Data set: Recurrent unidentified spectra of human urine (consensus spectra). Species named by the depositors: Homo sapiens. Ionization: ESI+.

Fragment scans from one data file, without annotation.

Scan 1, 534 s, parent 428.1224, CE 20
{"peakList": [[177.055, 100], [217.039, 3], [235.050, 3], [240.128, 2], [247.834, 2], [252.088, 4], [252.124, 2], [348.837, 2], [405.054, 2], [410.070, 3]]}

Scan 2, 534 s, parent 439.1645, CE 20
{"peakList": [[168.102, 4], [176.049, 4], [251.042, 15], [252.040, 3], [270.091, 5], [315.149, 100], [316.154, 2], [318.047, 4], [318.161, 2], [324.146, 3]]}

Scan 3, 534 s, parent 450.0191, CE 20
{"peakList": [[178.228, 9], [262.989, 8], [273.042, 27], [274.069, 100], [274.106, 17], [274.145, 9], [335.026, 27], [353.037, 17], [371.046, 6], [409.064, 6]]}

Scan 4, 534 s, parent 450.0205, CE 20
{"peakList": [[55.918, 7], [96.039, 6], [183.805, 7], [273.043, 28], [274.069, 100], [274.107, 13], [335.026, 15], [353.037, 12], [354.797, 7], [410.469, 7]]}

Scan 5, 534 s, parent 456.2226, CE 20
{"peakList": [[58.065, 100], [59.069, 15], [155.118, 3], [164.030, 5], [178.227, 3], [280.191, 2], [281.037, 5], [281.101, 3], [281.194, 7], [297.021, 3]]}

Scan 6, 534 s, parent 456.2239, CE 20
{"peakList": [[58.065, 100], [59.069, 17], [270.066, 3], [280.191, 4], [281.194, 4], [282.197, 5], [288.076, 5], [365.913, 4]]}

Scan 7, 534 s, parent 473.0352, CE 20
{"peakList": [[177.055, 23], [178.226, 9], [262.989, 24], [295.024, 10], [296.022, 39], [335.026, 89], [353.037, 100], [371.047, 23], [375.981, 9], [427.036, 10]]}

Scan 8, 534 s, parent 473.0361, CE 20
{"peakList": [[177.055, 10], [244.980, 14], [258.186, 20], [262.990, 21], [296.022, 28], [335.026, 90], [353.037, 100], [371.047, 19], [393.050, 7], [434.219, 7]]}

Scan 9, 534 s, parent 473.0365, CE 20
{"peakList": [[177.055, 9], [244.979, 14], [262.006, 6], [262.990, 21], [281.001, 5], [295.024, 5], [296.023, 33], [335.026, 96], [353.037, 100], [371.047, 24]]}

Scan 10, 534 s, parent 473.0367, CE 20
{"peakList": [[232.985, 8], [244.979, 18], [258.185, 10], [262.990, 21], [295.024, 14], [296.022, 94], [335.026, 96], [353.036, 100], [371.047, 23], [375.978, 9]]}

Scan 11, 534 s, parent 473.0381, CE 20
{"peakList": [[244.980, 10], [262.991, 22], [281.001, 8], [295.026, 7], [296.022, 48], [335.026, 77], [353.037, 100], [371.048, 23], [375.980, 5], [411.125, 5]]}

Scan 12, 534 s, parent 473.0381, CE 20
{"peakList": [[244.980, 10], [258.186, 25], [259.189, 9], [262.991, 19], [295.025, 11], [296.022, 46], [335.027, 86], [353.037, 100], [371.046, 26], [434.218, 9]]}

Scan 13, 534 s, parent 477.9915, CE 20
{"peakList": [[177.055, 7], [266.962, 18], [302.103, 12], [357.008, 19], [373.003, 8], [375.019, 43], [393.029, 11], [436.965, 43], [454.975, 100], [472.986, 37]]}

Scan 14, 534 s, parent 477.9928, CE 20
{"peakList": [[248.952, 5], [266.962, 17], [284.972, 6], [357.010, 11], [375.020, 40], [391.015, 5], [393.031, 15], [436.966, 35], [454.976, 100], [472.987, 56]]}

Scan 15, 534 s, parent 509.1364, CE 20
{"peakList": [[96.114, 5], [117.977, 4], [136.062, 5], [264.869, 5], [279.994, 4], [321.039, 5], [321.123, 55], [388.779, 6], [440.305, 5], [509.138, 100]]}

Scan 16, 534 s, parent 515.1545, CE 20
{"peakList": [[61.981, 3], [83.022, 3], [109.976, 3], [201.842, 3], [305.137, 5], [305.158, 100], [327.112, 4], [382.269, 3], [435.020, 8], [436.017, 3]]}

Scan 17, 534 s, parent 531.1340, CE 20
{"peakList": [[163.039, 100], [186.105, 3], [230.095, 3], [232.986, 8], [234.982, 3], [339.073, 3], [341.091, 4], [343.107, 6], [355.122, 5], [467.113, 3]]}

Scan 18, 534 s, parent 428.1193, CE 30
{"peakList": [[177.055, 100]]}

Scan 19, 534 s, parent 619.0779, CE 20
{"peakList": [[59.075, 3], [122.027, 4], [124.023, 4], [255.032, 28], [273.042, 14], [315.052, 4], [327.052, 3], [413.054, 16], [431.064, 100], [443.044, 11]]}

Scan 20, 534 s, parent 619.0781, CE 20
{"peakList": [[122.027, 6], [124.023, 5], [255.032, 26], [255.174, 5], [273.042, 15], [315.053, 6], [371.043, 4], [413.054, 14], [431.064, 100], [443.047, 8]]}

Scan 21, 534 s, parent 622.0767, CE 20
{"peakList": [[178.227, 6], [217.105, 10], [258.030, 28], [276.040, 18], [318.051, 4], [416.053, 29], [433.065, 9], [434.063, 100], [446.046, 10], [451.986, 4]]}

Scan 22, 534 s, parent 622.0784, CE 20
{"peakList": [[178.225, 9], [217.105, 5], [258.030, 28], [276.041, 25], [318.051, 5], [404.100, 5], [416.052, 31], [433.064, 10], [434.063, 100], [446.046, 10]]}

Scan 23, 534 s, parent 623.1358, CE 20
{"peakList": [[136.062, 17], [142.047, 22], [217.105, 17], [258.030, 10], [290.086, 27], [316.065, 13], [434.061, 8], [435.061, 54], [435.123, 100], [491.083, 9]]}

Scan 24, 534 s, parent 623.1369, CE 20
{"peakList": [[136.062, 13], [142.048, 26], [281.099, 6], [290.085, 22], [316.065, 14], [435.062, 18], [435.124, 100], [452.224, 5], [491.085, 8], [510.846, 5]]}

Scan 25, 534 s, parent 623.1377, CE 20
{"peakList": [[136.062, 13], [142.048, 27], [217.105, 5], [281.099, 5], [290.086, 20], [316.065, 11], [434.062, 5], [435.063, 23], [435.124, 100], [491.083, 6]]}

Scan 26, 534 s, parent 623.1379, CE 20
{"peakList": [[136.062, 15], [142.048, 21], [281.099, 9], [290.086, 21], [316.065, 12], [434.063, 7], [435.061, 38], [435.123, 100], [478.087, 8], [491.083, 7]]}

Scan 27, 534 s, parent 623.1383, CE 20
{"peakList": [[136.062, 16], [142.048, 27], [217.105, 9], [281.100, 7], [290.086, 20], [316.066, 11], [420.201, 9], [435.062, 14], [435.124, 100], [491.084, 10]]}

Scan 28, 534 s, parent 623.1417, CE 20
{"peakList": [[136.062, 13], [142.048, 28], [290.086, 18], [316.066, 10], [433.066, 8], [434.064, 8], [435.063, 50], [435.124, 100], [447.058, 8], [470.972, 8]]}

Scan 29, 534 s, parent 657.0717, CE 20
{"peakList": [[136.062, 10], [268.105, 35], [292.993, 34], [311.004, 11], [324.024, 38], [337.018, 8], [425.036, 100], [432.082, 23], [443.047, 66], [512.038, 9]]}

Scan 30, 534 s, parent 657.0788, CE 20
{"peakList": [[136.062, 11], [268.105, 27], [292.994, 48], [311.004, 11], [324.025, 38], [337.020, 11], [425.036, 100], [432.082, 28], [443.046, 62], [512.040, 13]]}
